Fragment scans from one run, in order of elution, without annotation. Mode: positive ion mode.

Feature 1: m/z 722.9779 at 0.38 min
strong (>30%): 112.8954 114.8925 268.8318 270.8280 276.9022 278.8999 292.8764 294.8737 460.6814 468.7518 476.8211 484.7248 526.7363 542.6985 558.6603 558.8461 566.7282 624.6966 640.6620 640.8347
medium (5-30%): 136.9401 252.8557 260.9267 272.8238 296.8726 316.9202 320.7156 402.7177 426.7617 444.7211 482.7257 500.6986 542.8719 558.8173 582.8748 624.8723

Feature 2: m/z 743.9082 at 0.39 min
strong (>30%): 292.8752 563.9344 743.9134
medium (5-30%): 112.8953 114.8926 136.9397 166.9493 218.9436 234.9176 268.8318 270.8307 276.9035 284.9720 294.8729 300.9451 301.9513 316.9225 317.9258 320.7180 382.9456 398.9247 399.9235 464.9534 465.9604 480.9299 481.9315 530.9791 546.9569 547.7971 547.9575 562.9329 563.7680 563.8421 578.9042 579.9086 645.9406

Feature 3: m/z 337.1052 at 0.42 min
strong (>30%): 337.1060
medium (5-30%): 112.8953 114.8927 254.8549
weak (<5%): 96.9223 98.9196 136.9388 138.9381 140.9362 219.0336 236.9133 238.8862 238.9170 254.8256 254.9873 255.0054 260.7637 262.7563 262.9216 276.8970 278.9072

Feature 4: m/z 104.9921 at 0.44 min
strong (>30%): 64.0177 104.9926
weak (<5%): 60.0810 61.0849 64.0607 77.0408

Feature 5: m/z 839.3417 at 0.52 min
strong (>30%): 425.1356 453.1668
medium (5-30%): 839.3406
weak (<5%): 451.7286

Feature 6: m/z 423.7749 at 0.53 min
strong (>30%): 221.1542 326.2061 347.0279 371.2570 389.2166 389.2833 407.2791
medium (5-30%): 131.0885 133.0628 136.9380 159.1146 161.1308 175.1445 203.1489 237.1546 267.2444 275.1644 285.1807 307.9139 317.2072 329.2470 343.2661 346.0089 346.0246 353.2404 363.0266 364.0734 364.1172 366.1446 371.2744 389.2473 389.2679 406.2692 407.1892 407.2256 407.2986

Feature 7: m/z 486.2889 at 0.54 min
strong (>30%): 486.2839
medium (5-30%): 100.1124 469.3425
weak (<5%): 71.0612 83.0870 89.0593 99.0906 105.0712 133.0860 231.1917 267.1228 281.0971 371.2301 387.1814 387.2067 391.3230 397.2927 411.9816 415.3256 425.9825 426.0528 426.1435 427.9401 433.3119 433.3304 451.2318 451.3036 451.3401

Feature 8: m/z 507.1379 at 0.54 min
strong (>30%): 425.1373
medium (5-30%): 507.1424
weak (<5%): 409.1640

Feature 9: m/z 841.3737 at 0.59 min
strong (>30%): 453.1679 454.1720 455.1698
medium (5-30%): 425.1358 426.1405 427.1382

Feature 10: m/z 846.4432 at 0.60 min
strong (>30%): 415.2112 432.2379
medium (5-30%): 119.0851 135.0800 281.1385 397.2018 846.4442
weak (<5%): 147.0648 295.1181 413.8959 430.8667

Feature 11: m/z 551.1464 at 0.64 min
strong (>30%): 453.1677
medium (5-30%): 551.1420
weak (<5%): 491.1277

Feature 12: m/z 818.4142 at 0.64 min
strong (>30%): 415.2126 432.2392 818.4141
medium (5-30%): 119.0853 387.1825 404.2080
weak (<5%): 105.0711 135.0803 267.1218 281.1389 295.1160 397.2012

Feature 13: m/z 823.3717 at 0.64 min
strong (>30%): 437.1940 823.3710
medium (5-30%): 409.1611
weak (<5%): 453.1637

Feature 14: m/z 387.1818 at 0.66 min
strong (>30%): 105.0703 331.1299 387.1847
medium (5-30%): 121.0641 175.0145 275.0653
weak (<5%): 69.0349 77.0392 79.0565 83.0500 91.0524 93.0698 102.1288 103.0556 111.0440 119.0491 119.0864 127.0392 129.0545 133.0653 147.0634 157.0991 159.0759 159.1147 219.1339 227.0462 231.0790 263.0831 265.1163 267.1241 281.1015 286.1425 330.0742 351.2186 369.1708 369.2104

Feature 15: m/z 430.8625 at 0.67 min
strong (>30%): 133.0637 297.1333
medium (5-30%): 119.0855 151.0758 279.1245 280.1241 395.2994 413.3124 414.2008 415.2103
weak (<5%): 69.0363 105.0689 111.0437 120.0879 129.0552 135.0790 145.0962 147.0647 159.1195 177.1248 246.1091 269.1897 281.1391 367.3001 377.2831 396.1848 396.2025 413.1974

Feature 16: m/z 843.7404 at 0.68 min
strong (>30%): 415.2114 432.2424 453.1683 456.1715
medium (5-30%): 413.1869 413.2041 428.1320 429.2257 429.2543 429.2786 430.2197 437.1956 454.1779 455.1699 455.1949 457.1727
weak (<5%): 119.0829 119.0889 135.0777 387.1775 416.1962 416.2276 427.1391 428.1708 429.1475 429.2017 429.3252 430.1873 433.2470 458.1750 781.9771 784.1612 784.2007

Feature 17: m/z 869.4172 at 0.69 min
strong (>30%): 453.1674 454.1714 455.1685

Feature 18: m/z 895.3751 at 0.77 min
strong (>30%): 481.1649 895.3774
medium (5-30%): 453.1685
weak (<5%): 415.2143 437.1949 454.1711 455.1713 480.1725 481.3553

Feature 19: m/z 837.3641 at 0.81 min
strong (>30%): 423.1561 453.1674
medium (5-30%): 421.2201 422.2217 423.2205 437.1918
weak (<5%): 287.1471 405.1476 406.1538 415.2127 416.2089 421.9284 422.1664 438.1952 439.1983 451.1636 451.2104 455.1733 469.1843

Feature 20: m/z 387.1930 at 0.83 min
strong (>30%): 314.1233 331.1310 370.1857 387.1953
medium (5-30%): 175.0145 275.0680 313.1197
weak (<5%): 57.0752 71.0496 83.0499 84.0530 101.0568 105.0698 121.0649 133.0648 134.0667 145.1010 146.1031 147.1207 157.0989 159.1136 160.1272 173.0335 173.1328 183.1130 201.1251 202.1305 219.1356 227.0460 231.0783 257.0575 258.0626 352.1862 369.1906 369.2144

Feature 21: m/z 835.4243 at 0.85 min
strong (>30%): 421.2184 437.1945 835.4144
weak (<5%): 287.1469 419.1834 420.1851 420.2225 453.1655 467.1823

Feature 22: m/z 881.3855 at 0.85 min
strong (>30%): 467.1845
medium (5-30%): 453.1684 881.3846

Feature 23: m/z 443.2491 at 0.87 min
strong (>30%): 443.2536
medium (5-30%): 59.0630 119.0848 389.3396
weak (<5%): 107.0876 120.0856 133.0650 135.0779 147.1155 164.9890 244.9990 281.1389 291.1200 301.1389 309.1195 341.2056 360.9540 383.1586 383.2097 390.3039 398.1941 407.3463 408.2644 408.3082 408.3268 425.2892 425.3575 425.3732 426.3333

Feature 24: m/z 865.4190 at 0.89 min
strong (>30%): 451.1485 451.2082 453.1675
medium (5-30%): 437.1931
weak (<5%): 415.2147 416.2191 432.2404 433.1789 434.1805 450.1942 467.1793 469.1863 481.2025

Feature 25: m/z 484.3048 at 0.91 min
strong (>30%): 88.1124 484.3044
medium (5-30%): 403.3559 413.3406 431.3514 449.3619 467.3681
weak (<5%): 69.0461 88.0767 100.1117 119.0867 133.0864 273.2532 277.2117 279.2299 317.2510 319.2625 331.2614 367.2895 385.3469 387.3268 389.3438 395.3292 405.3349 416.2135 430.3333 466.3717 467.1899

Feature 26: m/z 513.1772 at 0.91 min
strong (>30%): 513.1757
medium (5-30%): 379.1082 453.1595
weak (<5%): 98.9190 98.9760 99.0923 110.9759 119.0824 124.9911 167.0016 185.0131 189.0241 191.0366 215.0339 217.0504 229.0512 233.0487 241.0515 245.0305 245.0424 247.0592 259.0670 275.0590 284.1684 289.0748 303.0870 319.0850 415.2145 437.1897 460.3471 478.3819 495.4067 496.3412

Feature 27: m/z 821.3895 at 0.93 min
strong (>30%): 407.1823 437.1935 453.1672 821.3813
weak (<5%): 423.1562 435.1604 543.1669

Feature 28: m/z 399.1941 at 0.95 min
strong (>30%): 343.1300 399.1950
medium (5-30%): 119.0842 227.0484 235.1507 287.0709 317.1192
weak (<5%): 57.0707 59.0635 83.0506 85.0310 120.0863 129.0670 133.0627 135.0803 137.0939 145.1053 157.1029 175.0152 185.0986 199.0778 256.9715 263.1338 265.1427 279.1242 283.1175 298.1564 298.1869 338.9617 341.2099 364.2916 381.3022 382.3127

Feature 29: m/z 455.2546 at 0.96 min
strong (>30%): 59.0624 455.2527
weak (<5%): 438.3348 453.7261

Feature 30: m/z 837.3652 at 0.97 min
strong (>30%): 423.1543 453.1684
medium (5-30%): 837.3638
weak (<5%): 415.2107 416.2188 422.2049 423.2093 437.1938 438.1982 439.1973

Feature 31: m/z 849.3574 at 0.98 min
strong (>30%): 435.1550 453.1664
medium (5-30%): 437.1923
weak (<5%): 416.2170 417.2190 433.2398 434.2475 451.2127 465.1516 465.2131 479.2495 481.2078 787.0739 832.5005

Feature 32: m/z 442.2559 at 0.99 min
strong (>30%): 442.2592
medium (5-30%): 119.0870 263.1287 389.3415 397.1989 425.3017 425.3601
weak (<5%): 59.0626 88.1110 120.0879 133.0651 135.0764 155.0087 159.1145 187.1074 217.1174 239.1490 263.2361 279.2291 279.2442 291.2384 319.2357 327.2861 327.3060 347.3002 361.3171 378.3524 389.3048 397.2246 405.9555 405.9726 406.3497 407.2547 407.3088 407.3368 424.3398

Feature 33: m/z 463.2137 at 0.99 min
strong (>30%): 463.2122
medium (5-30%): 59.0627 422.1799 433.1941 446.1250
weak (<5%): 104.9891 147.0208 163.0581 215.1238 227.0189 245.1404 251.1957 257.0270 257.0367 262.9879 342.0269 349.2440 380.9637 384.9637 399.3186 399.3383 403.1419 405.3102 409.3001 417.3481 418.2179 421.1799 422.2169 427.3120 427.3339 428.2438 430.0932 445.3281 445.3483 446.1995 446.3396

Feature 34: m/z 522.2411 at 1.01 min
strong (>30%): 393.0872 449.1501 505.2190 522.2477
medium (5-30%): 105.0698 265.1087 337.0255 385.1648
weak (<5%): 88.1134 119.0496 260.9916 399.1391 466.1777

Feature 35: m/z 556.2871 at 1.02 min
strong (>30%): 521.4164 556.2838
medium (5-30%): 100.1115 119.0834 161.1310 327.2054 457.2635 485.4026 497.2081 503.4032 539.4074 539.4250
weak (<5%): 88.1142 104.1056 111.0449 133.0886 135.0826 177.1274 195.1313 261.1144 263.1287 283.1699 347.2930 365.3057 379.2755 391.2986 397.2047 439.2447 439.2756 457.3923 469.3198 483.1735 538.3595 538.4321 539.4514 554.5981

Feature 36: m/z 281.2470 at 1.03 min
strong (>30%): 149.0230 150.0260 151.0277
medium (5-30%): 122.0298 133.0639 135.0818 206.0885 207.0914 281.2466
weak (<5%): 57.0712 67.0579 69.0342 71.0875 79.0550 81.0710 91.0555 95.0863 97.1027 105.0703 107.0841 119.0861 121.0283 123.0335 123.1170 133.1038 135.1172 145.1002 161.1336 180.9822 193.1619 203.0573 205.0828 245.2255 253.2549 263.1991 263.2319

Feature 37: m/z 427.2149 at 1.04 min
strong (>30%): 59.0629 119.0836
medium (5-30%): 88.1129 89.1141 133.0618 185.1163 293.1307 344.9799 363.3143 363.3356 364.3308 367.1082 383.1730 385.1814 391.3323 392.2648 395.1801 409.3243 410.1918 410.2847 410.3214
weak (<5%): 133.1019 147.0799 326.1964 367.2150 367.2312 409.2505 409.3047

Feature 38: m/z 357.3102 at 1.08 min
strong (>30%): 59.0626 284.1132 340.1734 341.0947 357.3128
medium (5-30%): 88.1130 171.1093 190.1341 227.0462 228.0488 256.9666 283.1132 339.2173 340.3286
weak (<5%): 89.1157 119.0830 129.0610 129.0712 130.0705 133.0491 167.0836 216.9485 229.0401 247.0532 296.9856 340.2189 340.3725 341.2036

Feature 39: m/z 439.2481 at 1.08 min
strong (>30%): 119.0860 261.1106 403.3268 439.2531
medium (5-30%): 129.0527 133.0661 305.1714 368.2888 393.3402 421.3325
weak (<5%): 59.0644 105.0691 107.0859 111.0420 117.0716 177.0964 191.1784 205.1971 229.1248 263.1180 263.1432 277.1116 277.2287 337.1979 338.2076 338.2251 375.3096 375.3329 379.1611 385.2979 386.3223 395.1873 404.3105 421.3148 421.3525 422.3389

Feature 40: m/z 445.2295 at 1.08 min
strong (>30%): 445.2340
medium (5-30%): 59.0622 428.2172
weak (<5%): 88.1166 119.0842 120.0864 173.1323 264.2444 282.2398 291.2527 299.1616 313.1620 333.1034 363.1923 364.3331 386.2529 392.3278 396.1769 399.3296 409.3648 410.3235 427.2133 427.3254 428.2450 428.3048 428.3282 428.3806

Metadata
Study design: Male C57BL6 mice were fed control or high-fat diet, some given streptozotocin, and some switched back from high-fat to control chow (diet reversal). Plasma, sciatic nerve and dorsal root ganglia were collected at 16 or 24 weeks of age to study effects on neuropathy by lipidomics.
Run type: pooled QC
Title: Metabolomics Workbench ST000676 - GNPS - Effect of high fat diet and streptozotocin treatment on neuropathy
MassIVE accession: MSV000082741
